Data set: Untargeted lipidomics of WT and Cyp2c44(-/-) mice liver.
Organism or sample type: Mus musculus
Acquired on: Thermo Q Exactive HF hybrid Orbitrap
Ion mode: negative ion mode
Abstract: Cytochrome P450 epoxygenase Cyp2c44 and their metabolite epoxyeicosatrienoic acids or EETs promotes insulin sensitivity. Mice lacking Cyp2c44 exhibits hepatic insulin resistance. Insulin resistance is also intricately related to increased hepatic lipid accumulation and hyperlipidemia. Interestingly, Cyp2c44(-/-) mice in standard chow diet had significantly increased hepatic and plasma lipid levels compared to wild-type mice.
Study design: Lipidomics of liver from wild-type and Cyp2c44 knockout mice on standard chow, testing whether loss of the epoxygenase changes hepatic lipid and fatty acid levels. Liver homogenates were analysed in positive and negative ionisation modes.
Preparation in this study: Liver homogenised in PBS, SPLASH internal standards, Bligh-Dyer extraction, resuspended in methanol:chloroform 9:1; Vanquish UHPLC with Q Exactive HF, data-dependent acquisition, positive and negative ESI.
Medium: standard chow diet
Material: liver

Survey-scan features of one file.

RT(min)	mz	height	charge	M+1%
7.66	507.4419	1.6e5	-	-
7.68	789.5299	1.2e6	1	41
7.68	231.9318	1.2e6	-	-
7.68	695.5106	1.2e6	1	43
7.68	715.4278	1.1e6	-	-
7.68	804.4825	9.2e5	-	-
7.68	651.4839	9.1e5	1	44
7.68	549.4896	8.6e5	1	42
7.68	273.0982	8.1e5	-	-
7.68	245.1032	8.1e5	-	-
7.68	651.5564	7.8e5	1	47
7.68	369.3015	7.1e5	-	-
7.68	792.4846	6.9e5	-	-
7.68	669.4949	6.7e5	1	46
7.68	567.4995	6.6e5	1	31
7.68	637.5411	5.4e5	1	39
7.68	231.0875	5.3e5	-	-
7.68	649.5420	4.9e5	1	48
7.68	808.5140	4.9e5	-	-
7.68	311.1694	4.7e5	-	-
7.68	607.5303	4.4e5	-	-
7.68	693.5672	4.3e5	1	48
7.68	287.1141	4.3e5	-	-
7.68	345.1560	4.3e5	-	-
7.68	665.5711	4.1e5	1	44
7.68	289.1297	4.0e5	-	-
7.68	375.1667	3.7e5	-	-
7.68	677.5718	3.7e5	1	53
7.68	329.1613	3.7e5	-	-
7.68	834.5297	3.7e5	-	-
7.68	620.4580	3.7e5	-	-
7.68	315.1457	3.6e5	-	-
7.68	403.1979	3.6e5	-	-
7.68	607.5669	3.5e5	-	-
7.68	521.4573	3.4e5	-	-
7.68	419.1927	3.4e5	-	-
7.68	331.1406	3.4e5	-	-
7.68	409.3693	3.3e5	-	-
7.68	802.5023	3.2e5	-	-
7.68	934.5425	3.1e5	-	-
7.68	317.1610	3.1e5	-	-
7.68	301.1300	3.1e5	-	-
7.68	691.5879	3.0e5	-	-
7.68	723.5783	3.0e5	1	64
7.68	810.5299	3.0e5	-	-
7.68	663.5567	2.9e5	-	-
7.68	361.1512	2.8e5	-	-
7.68	259.0824	2.8e5	-	-
7.68	387.2034	2.7e5	-	-
7.68	303.1092	2.7e5	-	-
7.68	681.4581	2.6e5	-	-
7.68	765.6239	2.6e5	-	-
7.68	285.0983	2.6e5	-	-
7.68	275.1139	2.6e5	-	-
7.68	646.4729	2.5e5	-	-
7.68	373.1510	2.5e5	-	-
7.68	243.0874	2.5e5	-	-
7.68	735.6153	2.5e5	-	-
7.68	712.4584	2.5e5	-	-
7.68	373.1874	2.4e5	-	-
7.68	409.2057	2.3e5	-	-
7.68	619.4567	2.3e5	-	-
7.68	343.1405	2.3e5	-	-
7.68	389.1827	2.3e5	-	-
7.68	681.5663	2.3e5	-	-
7.68	751.6096	2.3e5	-	-
7.68	453.3959	2.3e5	-	-
7.68	677.4633	2.3e5	-	-
7.68	299.1871	2.2e5	-	-
7.68	431.1926	2.2e5	-	-
7.68	299.1506	2.1e5	-	-
7.68	359.1357	2.1e5	-	-
7.68	357.1561	2.1e5	-	-
7.68	293.1788	2.1e5	-	-
7.68	299.1143	2.1e5	-	-
7.68	749.5938	2.0e5	-	-
7.68	749.6309	2.0e5	-	-
7.68	721.5986	2.0e5	-	-
7.68	737.5932	2.0e5	-	-
7.68	639.5556	2.0e5	-	-
7.68	633.5461	1.9e5	-	-
7.68	327.1457	1.9e5	-	-
7.68	331.1769	1.8e5	-	-
7.68	611.5245	1.8e5	-	-
7.68	303.1456	1.8e5	-	-
7.68	691.5518	1.8e5	-	-
7.68	649.4679	1.8e5	-	-
7.68	271.0825	1.7e5	-	-
7.68	503.4109	1.7e5	-	-
7.68	333.1564	1.7e5	-	-
7.68	683.4711	1.7e5	-	-
7.68	411.3487	1.6e5	-	-
7.68	387.1667	1.6e5	-	-
7.68	719.5832	1.4e5	-	-
7.70	481.4634	1.4e6	-	-
7.70	736.4571	1.3e6	1	44
7.70	740.4873	1.1e6	1	35
7.70	910.5834	1.0e6	1	63
7.70	729.4442	9.6e5	1	58
7.70	632.4563	8.5e5	1	34
7.70	791.4880	8.1e5	-	-
7.70	950.6358	8.1e5	1	48
7.70	738.5094	7.8e5	-	-
7.70	663.4118	5.5e5	1	42
7.70	614.4461	5.4e5	1	39
7.70	915.5226	5.3e5	1	66
7.70	265.1481	5.2e5	-	-
7.70	576.4306	5.1e5	1	33
7.70	619.4215	4.5e5	-	-
7.70	801.5500	4.2e5	-	-
7.70	707.5834	3.8e5	1	50
7.70	605.5515	3.4e5	-	-
7.70	637.5766	2.7e5	-	-
7.70	515.4239	2.6e5	-	-
7.70	695.5818	2.5e5	-	-
7.70	709.5982	2.3e5	-	-
7.70	591.5366	2.2e5	-	-
7.70	439.3798	2.1e5	-	-
7.70	836.5470	2.0e5	-	-
7.70	737.6307	2.0e5	-	-
7.70	661.5780	2.0e5	-	-
7.70	473.2830	2.0e5	-	-
7.70	347.1718	1.8e5	-	-
7.71	820.5684	1.4e6	1	43
7.71	764.4895	7.3e5	-	-
7.71	873.5138	6.5e5	1	43
7.71	677.4998	6.2e5	-	-
7.71	635.4514	5.0e5	-	-
7.71	762.4724	4.6e5	-	-
7.71	949.5310	4.3e5	-	-
7.71	787.5120	4.0e5	-	-
7.71	725.5933	1.4e5	-	-
7.73	859.4984	1.3e6	1	57
7.73	831.5179	2.7e5	-	-
7.73	623.5608	2.4e5	-	-
7.73	200.1195	1.3e5	-	-
7.75	716.4273	9.5e5	-	-
7.75	742.5040	9.4e5	-	-
7.75	673.4094	7.4e5	-	-
7.75	697.4179	5.8e5	1	39
7.75	888.5365	4.1e5	-	-
7.75	725.4490	3.8e5	-	-
7.75	709.4539	3.0e5	-	-
7.75	664.4624	2.9e5	-	-
7.75	639.4041	1.9e5	-	-
7.75	641.4204	1.6e5	-	-
7.75	605.5122	1.2e5	-	-
7.76	923.5066	9.1e5	1	50
7.76	623.4086	6.8e5	-	-
7.76	474.3626	5.5e5	-	-
7.76	789.4907	2.8e5	-	-
7.76	717.5218	2.4e5	-	-
7.76	282.2522	1.4e5	-	-
7.76	325.2391	1.1e5	-	-
7.79	586.4512	7.4e5	-	-
7.79	648.4881	4.2e5	-	-
7.79	409.3117	2.5e5	-	-
7.80	536.3883	1.3e6	1	31
7.80	858.5522	1.2e6	1	51
7.80	587.4318	1.0e6	-	-
7.80	774.5302	7.4e5	1	50
7.80	746.4992	5.5e5	-	-
7.80	575.5045	5.4e5	1	40
7.80	301.2391	5.0e5	-	-
7.80	679.5878	3.9e5	1	51
7.80	925.5446	3.6e5	-	-
7.80	557.4577	2.8e5	-	-
7.80	817.5447	2.7e5	-	-
7.80	582.3932	2.6e5	-	-
7.80	551.5051	2.6e5	1	39
7.80	256.2365	2.1e5	-	-
7.80	853.5360	1.4e5	-	-
7.80	552.4720	1.2e5	-	-
7.80	940.5338	1.2e5	-	-
7.80	215.1289	1.2e5	-	-
7.80	647.5622	1.0e5	-	-
7.80	744.5146	9.7e4	-	-
7.82	397.3691	1.1e6	1	29
7.82	493.4632	6.5e5	1	38
7.82	938.5925	5.9e5	-	-
7.82	730.5033	3.9e5	1	55
7.82	648.4485	3.6e5	-	-
7.82	377.1974	3.1e5	-	-
7.82	637.4671	2.8e5	-	-
7.82	495.4792	1.6e5	-	-
7.82	301.2180	1.2e5	-	-
7.82	749.5942	9.7e4	-	-
7.84	817.5039	1.3e6	1	63
7.84	311.2236	1.0e6	1	20
7.84	563.5044	8.8e5	1	42
7.84	691.5158	6.6e5	-	-
7.84	523.4735	6.4e5	1	41
7.84	645.5103	3.2e5	-	-
7.84	636.4573	2.5e5	-	-
7.84	493.3726	2.2e5	-	-
7.84	608.5342	1.7e5	-	-
7.86	758.4768	1.0e6	1	49
7.86	826.5245	9.5e5	1	49
7.86	758.5346	7.9e5	1	49
7.86	643.4360	7.7e5	-	-
7.86	638.4404	6.4e5	1	36
7.86	239.0599	5.1e5	-	-
7.86	411.3849	4.6e5	1	38
7.86	880.5736	2.1e5	-	-
7.86	964.6496	1.4e5	-	-
7.86	726.5045	1.2e5	-	-
7.87	617.4206	1.1e6	-	-
7.87	581.5149	6.3e5	1	40
7.87	872.5961	6.1e5	1	37
7.87	610.4458	5.1e5	-	-
7.87	896.5958	4.4e5	1	33
7.87	747.5427	4.1e5	-	-
7.87	890.5580	3.8e5	-	-
7.87	204.8806	3.2e5	-	-
7.87	204.8868	2.0e5	-	-
7.87	852.4816	1.9e5	1	60
7.87	809.5484	1.7e5	-	-
7.87	857.5745	1.3e5	-	-
7.87	269.2123	1.2e5	-	-
7.89	756.5177	7.0e5	1	44
7.89	860.5459	5.8e5	1	43
7.89	804.4828	5.8e5	1	63
7.89	607.3920	5.0e5	-	-
7.89	742.5044	3.8e5	1	68
7.89	844.5162	2.6e5	-	-
7.89	589.5203	2.6e5	-	-
7.89	695.4729	1.0e5	-	-
7.89	223.1341	9.9e4	-	-
7.91	816.5182	8.0e5	-	-
7.91	910.5831	7.8e5	1	53
7.91	596.4355	6.4e5	1	39
7.91	766.5034	5.4e5	1	36
7.91	577.4514	4.5e5	-	-
7.91	693.6035	2.8e5	1	52
7.91	727.5158	2.0e5	1	54
7.91	600.4660	1.8e5	-	-
7.91	1588.0377	1.6e5	-	-
7.91	693.4558	1.1e5	-	-
7.93	790.5032	9.2e5	1	49
7.93	845.5753	8.9e5	-	-
7.93	586.4509	7.5e5	1	31
7.93	621.5463	6.4e5	1	41
7.93	595.5308	5.8e5	1	39
7.93	505.4633	3.9e5	-	-
7.93	679.4788	1.4e5	-	-
7.93	701.5003	1.4e5	-	-
7.93	650.5816	1.1e5	-	-
7.93	711.4684	1.1e5	-	-
7.95	579.5356	1.4e6	1	39
7.95	754.5037	1.3e6	1	53
7.95	802.5034	9.7e5	1	47
7.95	908.5810	8.5e5	-	-
7.95	924.5767	8.3e5	1	59
7.95	792.5188	6.5e5	-	-
7.95	752.4881	5.4e5	-	-
7.95	697.4171	5.3e5	-	-
7.95	669.4949	4.3e5	1	32
7.95	695.5105	4.3e5	1	48
7.95	888.5329	2.0e5	-	-
7.95	732.4623	1.8e5	-	-
7.95	739.5116	1.3e5	-	-
7.97	509.4917	5.1e5	1	29
7.97	607.4215	4.3e5	1	44
7.97	662.4641	3.7e5	-	-
7.97	609.5462	2.9e5	1	34
7.97	764.4878	2.4e5	1	51
7.97	916.6291	2.2e5	-	-
7.97	1584.0528	1.2e5	-	-
7.97	446.3772	1.1e5	-	-
7.98	899.5281	1.4e6	1	58
7.98	745.5028	8.7e5	1	45
7.98	916.5316	7.2e5	-	-
7.98	212.1372	5.3e5	-	-
7.98	838.5185	4.9e5	1	57
7.98	522.3934	4.0e5	-	-
7.98	892.5306	4.0e5	1	52
7.98	814.5183	3.7e5	-	-
7.98	206.1371	3.5e5	-	-
7.98	854.5542	3.0e5	-	-
7.98	212.1437	2.9e5	-	-
7.98	212.3880	2.6e5	-	-
7.98	714.5089	2.2e5	-	-
7.98	206.1433	2.1e5	-	-
7.98	381.3380	1.7e5	-	-
7.98	212.3944	1.5e5	-	-
7.98	649.6126	1.4e5	-	-
7.98	1578.0700	1.4e5	-	-
7.98	1586.0709	1.3e5	-	-
8.00	820.5714	6.8e5	1	48
8.00	679.5151	3.7e5	1	48
8.00	653.5000	2.0e5	-	-
8.00	873.6701	1.0e5	-	-
8.02	710.4768	6.3e5	1	44
8.02	869.5204	5.8e5	1	49
8.02	647.4522	5.6e5	1	42
8.02	631.4364	4.6e5	-	-
8.02	1575.0588	1.6e5	-	-
8.02	862.5224	1.1e5	-	-
8.02	740.5222	1.0e5	-	-
8.04	942.5488	9.5e5	1	48
8.04	895.5907	8.3e5	-	-
8.04	218.6410	7.0e5	-	-
8.04	864.5349	6.7e5	1	51
8.04	218.6478	4.6e5	-	-
8.04	218.8917	3.7e5	-	-
8.04	647.5978	2.2e5	-	-
8.04	581.5515	2.1e5	-	-
8.06	742.5053	5.4e5	-	-
8.06	591.5359	4.2e5	1	40
8.06	280.2366	1.3e5	-	-
8.06	675.5939	9.9e4	-	-
8.08	812.5475	1.0e6	1	46
8.08	1590.0542	1.0e6	1	101
8.08	1524.0004	6.8e5	-	-
8.08	313.0792	5.0e5	-	-
8.08	872.5453	4.4e5	1	63
8.08	630.4775	4.1e5	-	-
8.08	239.0599	2.7e5	-	-
8.08	499.3798	2.7e5	-	-
8.08	713.4498	2.7e5	1	47
8.08	740.4885	2.5e5	-	-
8.08	707.6192	1.5e5	1	55
8.08	815.5443	1.3e5	-	-
8.08	896.5470	9.8e4	-	-
8.09	551.5050	1.2e6	1	41
8.09	797.5355	9.7e5	-	-
8.09	635.5621	8.1e5	1	42
8.09	697.4542	7.8e5	1	46
8.09	523.5101	7.4e5	1	35
8.09	1564.0390	5.8e5	1	101
8.09	828.4802	4.0e5	1	54
8.09	845.5172	3.6e5	-	-
8.09	621.4375	2.9e5	-	-
8.09	727.4654	2.8e5	-	-
8.09	681.4226	2.4e5	-	-
8.09	890.5546	1.8e5	1	54
8.09	665.6069	1.3e5	-	-
8.09	317.2127	1.0e5	-	-
8.09	533.4577	1.0e5	-	-
8.12	794.5067	1.3e6	-	-
8.12	1586.0452	9.6e5	1	99
8.12	201.6256	6.6e5	-	-
8.12	748.5175	6.0e5	-	-
8.12	830.5336	5.9e5	1	49
8.12	605.5511	5.7e5	-	-
8.12	343.2283	5.6e5	-	-
8.12	1549.0107	3.1e5	-	-
8.12	719.4674	3.0e5	-	-
8.12	293.2127	1.7e5	-	-
8.12	705.6400	1.5e5	-	-
8.12	712.4780	1.3e5	-	-
8.12	777.6617	1.1e5	-	-
8.12	705.6037	1.0e5	-	-
8.12	677.4998	1.0e5	-	-
8.13	808.5437	3.9e5	-	-
8.13	1579.0613	3.0e5	-	-
8.13	721.6347	2.9e5	1	41
8.13	834.5657	2.7e5	1	67
8.13	559.4719	1.7e5	-	-
8.13	593.5509	1.4e5	-	-
8.13	703.6250	1.0e5	-	-
8.15	1592.0714	1.3e6	1	100
8.15	607.5673	1.1e6	-	-
8.15	212.6410	5.4e5	-	-
8.15	918.5464	4.9e5	1	59
8.15	1574.0228	4.8e5	1	107
8.15	212.6476	3.5e5	-	-
8.15	617.5511	3.2e5	1	36
8.15	1562.0448	2.6e5	-	-
8.15	926.5930	2.3e5	-	-
8.15	841.5365	2.1e5	-	-
8.15	699.5215	1.2e5	-	-
8.15	944.6038	1.1e5	-	-
8.15	767.6416	9.8e4	-	-
8.17	1542.0548	1.0e6	1	86
8.17	425.4006	6.3e5	1	27
8.17	1531.0787	3.7e5	-	-
8.17	552.4635	2.4e5	-	-
8.17	1555.0776	2.2e5	-	-
8.17	200.3882	2.1e5	-	-
8.17	300.9683	2.1e5	-	-
8.17	200.3939	1.4e5	-	-
8.17	806.2023	1.3e5	-	-
8.19	673.5052	1.4e6	-	-
8.19	823.5510	1.3e6	-	-
8.19	1556.0924	1.2e6	1	92
8.19	200.1373	4.2e5	-	-
8.19	206.1372	4.1e5	-	-
8.19	868.5318	3.6e5	-	-
8.19	200.1432	2.8e5	-	-
8.19	206.1434	2.7e5	-	-
8.19	649.5778	2.5e5	-	-
8.19	815.5253	2.0e5	-	-
8.19	206.3881	2.0e5	-	-
8.19	892.5727	1.7e5	-	-
8.19	206.3940	1.2e5	-	-
8.19	724.4933	1.2e5	-	-
8.19	744.4992	9.8e4	-	-
8.21	794.5343	1.4e6	1	40
8.21	214.3806	7.6e5	-	-
